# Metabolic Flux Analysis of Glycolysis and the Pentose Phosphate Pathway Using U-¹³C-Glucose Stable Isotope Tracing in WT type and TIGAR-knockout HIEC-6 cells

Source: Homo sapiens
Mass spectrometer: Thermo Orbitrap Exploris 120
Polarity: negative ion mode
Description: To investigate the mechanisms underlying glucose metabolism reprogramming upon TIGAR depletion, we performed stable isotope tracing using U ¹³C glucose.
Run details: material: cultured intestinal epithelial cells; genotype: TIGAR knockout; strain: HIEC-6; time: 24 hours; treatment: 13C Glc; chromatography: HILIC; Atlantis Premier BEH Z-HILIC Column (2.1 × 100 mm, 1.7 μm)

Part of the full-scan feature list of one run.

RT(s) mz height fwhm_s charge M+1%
157 304.9791 2.5e5 5 - -
157 191.9838 4.7e5 1 - -
157 141.0170 1.3e6 9 - -
157 174.8291 2.2e5 6 - -
158 236.9713 1.1e6 17 - -
158 211.9292 3.9e5 8 1 4
158 116.9725 3.1e5 6 - -
158 165.8373 7.0e5 4 - -
158 163.8403 6.8e5 4 - -
158 191.9838 5.0e5 3 - -
158 167.8344 2.2e5 4 - -
159 170.8332 9.7e5 6 1 7
159 168.8363 6.2e5 6 - -
159 282.0844 3.5e5 3 1 14
159 159.9392 4.1e5 5 - -
160 238.9128 3.3e5 10 - -
160 170.9969 2.1e5 3 - -
160 100.9336 1.0e6 1 - -
161 265.9802 3.1e5 5 - -
161 114.9493 2.6e5 8 - -
161 134.8947 2.0e6 10 - -
161 128.0353 3.4e5 4 - -
161 135.8948 2.5e5 10 - -
161 281.9996 2.2e5 2 - -
161 130.0874 1.6e6 1 - -
161 158.9392 1.4e6 2 - -
161 215.0231 7.8e5 2 1 8
161 206.0024 5.8e5 5 1 11
161 156.0780 5.3e5 3 - -
161 176.0838 4.6e5 1 - -
161 585.0664 3.3e5 3 1 55
161 373.9577 2.9e5 3 - -
161 298.1296 2.7e5 5 1 17
161 402.0067 2.0e5 2 - -
161 230.0468 1.2e6 5 - -
161 115.9207 1.1e6 3 - -
161 280.9086 9.2e5 4 - -
161 413.0357 6.8e5 3 - -
161 263.9846 6.6e5 5 - -
161 502.0656 6.4e5 2 - -
161 195.9058 3.8e5 10 1 13
161 390.9863 3.4e5 3 - -
161 584.0687 2.7e5 3 - -
162 100.9336 1.5e6 2 - -
162 233.0214 9.4e5 3 1 5
162 240.9380 9.1e5 4 1 6
162 283.9076 8.3e5 3 1 6
162 281.9106 6.5e5 3 1 6
162 100.0404 6.0e5 3 - -
162 303.9337 5.1e5 4 - -
162 353.0145 5.0e5 3 1 17
162 417.0080 5.0e5 2 - -
162 258.9486 4.3e5 4 - -
162 264.9825 3.8e5 5 - -
162 393.9817 3.6e5 2 - -
162 335.0508 3.5e5 3 1 13
162 496.0364 2.7e5 4 1 34
162 307.0231 2.6e5 3 - -
162 293.1754 2.4e5 4 - -
162 101.9338 1.9e5 3 - -
162 130.0874 1.7e6 5 - -
162 158.9391 1.5e6 1 - -
162 388.9912 6.2e5 3 - -
162 300.9592 5.2e5 6 - -
162 159.9392 4.9e5 4 - -
162 324.0058 3.9e5 5 1 15
162 415.0306 3.0e5 3 - -
162 306.0330 2.5e5 5 - -
162 495.0387 1.9e5 4 - -
162 282.9930 4.0e5 5 - -
162 325.0036 1.1e6 5 1 11
162 168.9894 2.4e5 12 - -
162 302.9562 2.0e5 6 - -
163 114.9493 3.0e5 5 - -
164 151.0612 3.3e5 4 - -
165 141.0169 1.1e6 6 1 5
165 168.8363 5.9e5 3 - -
165 167.8344 2.2e5 4 - -
165 163.8403 5.9e5 9 - -
165 165.8373 5.6e5 5 - -
165 91.0311 8.2e5 1 - -
165 263.0675 2.2e5 2 - -
166 134.8947 1.5e6 1 - -
166 226.0892 1.9e5 3 - -
166 204.0481 9.9e5 2 - -
166 273.9856 3.8e5 3 - -
167 184.9287 2.9e5 8 - -
167 87.0088 2.5e5 4 - -
167 78.9188 1.1e6 1 - -
167 241.9938 1.1e6 4 - -
167 227.0324 6.7e5 3 - -
167 74.0239 6.7e5 4 - -
167 319.1310 6.5e5 2 - -
167 146.0823 6.3e5 2 - -
167 333.1272 4.4e5 2 - -
167 176.9726 3.7e5 5 - -
167 71.0139 3.5e5 3 - -
167 195.0663 3.4e5 4 - -
167 319.0286 3.0e5 2 1 27
167 246.9781 2.9e5 5 - -
167 357.0175 2.2e5 3 - -
167 316.1210 2.1e5 3 1 26
167 117.0344 2.1e5 3 - -
167 275.0209 2.0e5 3 - -
167 207.0582 1.8e6 5 - -
167 202.0788 1.6e6 4 - -
167 130.0874 1.2e6 13 - -
167 115.0207 3.1e5 4 - -
167 300.0275 2.1e5 2 - -
167 239.9780 2.0e5 4 - -
167 78.9189 1.9e6 1 - -
167 186.0456 9.6e5 4 1 10
167 118.0308 8.5e5 3 - -
167 240.9959 6.8e5 5 - -
167 237.9858 5.4e5 4 - -
167 207.7898 3.7e5 3 - -
168 178.8441 1.2e6 3 - -
168 201.0710 5.8e5 4 1 21
168 100.9336 5.5e5 5 - -
168 224.0224 4.8e5 2 - -
168 249.9882 4.7e5 5 - -
168 130.0510 3.7e5 4 - -
168 203.0866 1.1e6 4 - -
168 238.9837 7.8e5 5 - -
168 260.7305 6.8e5 2 - -
168 90.0188 6.7e5 4 - -
168 258.7329 5.7e5 2 - -
168 214.7830 5.2e5 4 - -
168 174.0375 3.4e5 9 - -
168 242.9913 3.0e5 4 - -
168 179.8443 2.4e5 2 - -
168 80.9168 1.9e6 2 - -
168 90.0278 1.2e6 2 - -
168 180.8421 1.2e6 2 - -
168 209.7875 5.2e5 3 - -
168 262.7283 4.1e5 2 - -
168 253.7372 3.3e5 2 - -
168 212.7857 3.2e5 4 - -
168 304.6803 2.7e5 2 - -
168 211.7847 2.4e5 3 - -
168 193.0654 3.3e5 3 - -
168 193.0821 2.9e5 4 - -
168 256.7353 2.3e5 2 - -
168 354.0073 1.9e5 4 - -
169 134.8950 1.4e6 2 - -
169 149.9931 2.6e5 9 - -
169 201.0381 2.4e5 5 - -
169 120.0316 2.0e5 57 - -
169 216.7807 4.5e5 4 1 9
170 134.8947 1.5e6 2 - -
170 267.0658 2.0e5 4 - -
170 208.9731 6.3e5 9 1 4
170 90.0278 4.0e5 1 - -
171 141.0169 8.7e5 2 - -
171 174.9570 3.6e5 5 - -
171 277.0736 2.2e5 8 - -
171 170.8332 7.7e5 16 - -
171 168.8362 5.4e5 4 - -
171 207.9753 3.8e5 8 - -
171 280.0837 6.0e5 7 1 10
172 205.9631 2.6e5 11 - -
172 91.0311 4.5e5 3 - -
173 73.0295 3.1e5 2 - -
173 159.9392 2.4e5 4 - -
173 141.0169 1.1e6 3 - -
173 179.0561 8.3e5 1 - -
173 191.9841 4.4e5 2 - -
173 124.9914 2.0e5 3 - -
173 103.0401 3.6e5 2 - -
174 160.9355 4.1e5 4 - -
174 278.9814 4.8e5 6 - -
174 163.8403 2.2e5 2 - -
174 113.0244 2.1e5 6 - -
174 373.1254 1.9e5 4 - -
174 367.1053 8.6e5 4 1 14
174 73.0295 3.5e5 1 - -
174 366.1089 2.5e5 4 1 21
174 71.0139 3.7e5 4 - -
174 159.9392 2.6e5 1 - -
175 215.0328 1.4e6 5 - -
175 217.0298 5.0e5 5 1 10
175 191.9838 4.8e5 3 - -
175 304.9783 2.6e5 10 - -
176 159.9392 2.8e5 4 - -
176 190.9860 2.0e5 7 1 11
177 191.9838 5.2e5 2 - -
177 160.9359 4.7e5 1 - -
178 211.9292 3.2e5 7 - -
179 168.8362 4.7e5 7 - -
179 163.8403 4.6e5 5 - -
179 172.8302 4.1e5 16 - -
180 158.9391 1.5e6 14 - -
180 134.8947 1.5e6 10 - -
180 114.9493 2.5e5 15 - -
180 89.0244 1.4e6 2 - -
180 159.9392 3.2e5 2 - -
180 235.0394 2.6e5 2 - -
180 267.0656 3.0e5 3 - -
180 160.9355 7.3e5 5 - -
180 160.0615 2.3e5 1 - -
181 209.1547 4.7e5 6 - -
181 139.9845 5.8e5 2 - -
181 144.0666 2.2e5 3 - -
181 266.0310 2.1e5 4 - -
181 130.0874 8.8e5 8 - -
181 298.1296 2.5e5 6 - -
181 265.1479 2.5e5 5 - -
181 270.9841 2.2e5 5 - -
181 326.0450 2.0e6 3 1 9
181 293.0316 1.3e6 5 1 11
181 289.0704 6.5e5 4 1 11
181 407.1471 5.6e5 3 1 14
181 232.0125 5.6e5 5 1 10
181 210.9630 3.1e5 4 - -
181 327.0430 2.3e5 4 1 11
181 351.0867 2.0e5 4 - -
182 160.9359 4.8e5 1 - -
182 248.9367 3.8e5 4 - -
182 226.9765 3.5e5 4 - -
182 432.0922 2.7e5 4 1 10
182 308.0788 2.1e5 4 - -
182 89.0244 1.3e6 2 - -
182 117.0751 1.1e6 2 1 2
182 208.9659 9.4e5 4 - -
182 255.1326 6.7e5 4 1 10
182 268.9871 6.4e5 5 1 9
182 251.0707 6.1e5 2 1 10
182 349.0914 5.3e5 4 - -
182 292.0337 3.7e5 6 - -
182 274.0609 2.8e5 4 1 14
182 149.0560 2.1e5 2 - -
182 251.9355 2.0e5 4 - -
182 198.0748 8.2e5 5 1 7
182 100.9336 7.5e5 4 - -
182 139.9846 6.7e5 2 - -
182 251.0209 5.6e5 5 1 10
182 233.0104 5.4e5 4 - -
182 117.9287 5.4e5 15 - -
182 325.0471 3.9e5 4 - -
182 271.9616 2.7e5 4 - -
183 85.0043 3.7e5 20 - -
183 168.8362 3.3e5 4 - -
183 253.1445 2.2e5 6 1 17
184 159.9392 3.4e5 4 - -
184 117.9287 5.0e5 2 - -
184 170.9969 2.2e5 2 - -
185 195.9058 4.5e5 10 - -
185 163.8403 5.4e5 4 - -
186 160.9359 3.7e5 1 - -
186 136.8917 7.6e5 1 - -
186 216.8538 3.0e5 7 - -
186 168.9894 2.0e5 17 - -
187 117.9287 7.3e5 3 - -
187 163.8403 6.2e5 2 - -
187 167.8344 2.2e5 6 - -
187 149.0560 2.1e5 2 - -
187 161.9136 1.9e5 1 - -
187 165.8373 6.6e5 8 - -
187 187.8848 3.4e5 4 - -
187 114.9341 3.0e5 14 - -
187 118.9269 2.2e5 25 - -
187 189.8818 2.1e5 4 - -
187 189.0405 2.0e5 2 - -
187 154.9474 1.9e5 4 - -
187 92.9280 1.9e5 4 - -
188 211.9292 4.2e5 6 - -
188 218.9583 2.4e5 24 - -
188 190.9860 2.3e5 12 - -
188 191.9838 5.9e5 4 - -
188 168.8362 3.7e5 1 - -
188 304.9790 2.0e5 11 - -
189 141.0169 1.4e6 22 - -
189 170.8332 5.9e5 3 1 6
189 238.9688 2.0e5 33 - -
189 158.9391 1.6e6 6 - -
189 236.9713 1.3e6 34 - -
189 191.9838 6.4e5 3 1 8
189 85.0043 2.7e5 6 - -
190 155.0826 2.7e5 1 1 8
190 158.9391 1.6e6 1 - -
190 136.8917 5.6e5 3 - -
190 159.9392 3.4e5 6 - -
190 116.0628 9.0e5 1 - -
190 89.0244 7.4e5 5 - -
190 298.9977 4.0e5 2 1 8
191 290.0180 2.4e5 5 - -
191 158.9391 1.6e6 1 - -
191 92.0345 1.9e6 9 - -
191 130.0874 7.5e5 3 - -
191 115.0594 5.7e5 2 - -
191 117.0661 4.2e5 4 - -
192 291.0159 7.8e5 5 1 11
192 136.8917 6.2e5 4 - -
192 118.0695 4.9e5 4 - -
192 266.9714 4.7e5 5 1 10
192 100.9336 3.3e5 4 - -
192 269.9459 2.6e5 4 - -
192 285.0391 2.5e5 3 1 16
192 119.0728 2.5e5 2 - -
192 248.9374 2.0e5 4 - -
192 324.0203 1.3e6 2 1 28
192 346.0580 1.3e6 3 1 14
192 206.9502 6.6e5 4 1 7
192 246.9307 6.3e5 4 1 22
192 348.0647 4.8e5 3 1 30
192 196.0591 4.1e5 4 1 11
192 249.9199 4.0e5 4 1 5
192 350.0714 2.3e5 3 - -
192 345.0602 2.2e5 4 - -
192 116.0717 8.4e5 2 - -
192 326.0270 5.6e5 2 - -
192 246.9211 5.3e5 4 - -
192 523.0826 4.2e5 2 1 19
192 321.0158 3.5e5 3 - -
192 247.9229 3.4e5 3 - -
192 246.9403 3.3e5 4 - -
192 249.0053 2.8e5 5 - -
192 115.9207 2.7e5 4 - -
192 224.9608 2.7e5 4 - -
192 327.0304 2.6e5 2 - -
192 119.0350 2.1e5 2 - -
193 130.0874 7.3e5 1 - -
193 191.9838 6.0e5 1 - -
193 229.9968 2.3e5 5 - -
193 158.9391 1.6e6 5 - -
193 136.8917 5.9e5 2 - -
193 130.0874 7.6e5 4 - -
193 159.9392 3.3e5 9 - -
193 329.0942 2.0e5 5 - -
194 217.0030 1.1e6 17 - -
194 191.9838 6.0e5 3 - -
194 189.0404 5.4e5 1 1 13
194 170.8332 5.1e5 3 1 7
194 190.9860 2.4e5 15 - -
195 160.9359 4.8e5 1 - -
195 189.0404 9.2e5 1 1 8
195 119.0502 3.7e5 1 - -
195 129.0194 2.7e5 2 - -
195 378.0105 2.7e5 7 - -
195 208.0559 2.3e5 3 - -
195 388.0241 2.3e5 2 1 24
196 206.0492 2.6e5 2 1 14
196 312.9316 2.5e5 4 - -
196 229.1346 1.1e6 6 1 15
196 187.0919 9.8e5 2 - -
196 315.9305 3.1e5 4 - -
196 307.1122 1.8e6 6 1 18
196 589.0934 1.1e6 2 1 26
196 239.0595 4.2e5 3 1 9
196 273.1245 2.7e5 6 - -
196 588.0957 2.6e5 2 - -
196 136.0768 2.4e5 3 - -
197 119.0502 1.0e6 1 - -
197 405.1044 8.7e5 3 - -
197 195.9058 5.0e5 12 - -
197 453.0370 3.2e5 3 - -
197 298.0030 3.0e5 4 - -
197 238.9128 2.8e5 6 - -
197 313.9335 2.8e5 4 - -
197 418.0574 2.6e5 3 - -
197 643.0962 2.3e5 3 - -
197 176.8953 2.0e5 9 - -
197 316.8901 2.0e5 3 1 27
197 332.9821 2.0e5 5 - -
197 265.0442 2.0e6 2 1 11
197 417.0602 1.2e6 3 1 17
197 238.0252 1.2e6 3 1 12
197 249.9813 1.2e6 2 1 7
197 100.9336 9.3e5 2 - -
197 93.0346 7.3e5 3 - -
197 296.0075 7.3e5 4 - -
197 478.0792 7.0e5 3 1 29
197 218.9916 3.7e5 2 - -
197 115.9207 3.6e5 2 - -
197 801.1900 3.4e5 2 - -
197 802.1892 3.0e5 2 1 64
197 476.0165 2.9e5 2 - -
197 236.0020 2.7e5 2 - -
197 657.0906 2.3e5 2 1 56
197 358.0239 2.0e5 3 - -
197 215.9970 1.9e5 2 - -
197 202.0485 9.3e5 3 1 11
197 202.0788 9.0e5 4 1 16
197 117.9287 8.2e5 12 - -
197 421.0783 7.7e5 3 1 19
197 357.0263 7.7e5 4 1 17
197 265.0499 7.6e5 2 1 11
197 621.1138 7.2e5 2 1 30
197 203.0866 6.3e5 3 - -
197 598.1342 5.2e5 2 - -
197 356.0285 4.7e5 4 - -
197 114.9341 4.0e5 14 - -
197 192.9114 2.2e5 20 - -
197 655.0515 2.0e5 3 - -
197 181.0638 1.9e5 3 - -
197 637.0882 1.9e5 2 1 47
197 146.0459 7.7e5 2 1 8
197 102.0197 5.7e5 3 - -
197 201.0710 4.3e5 3 1 17
197 620.1160 3.3e5 3 - -
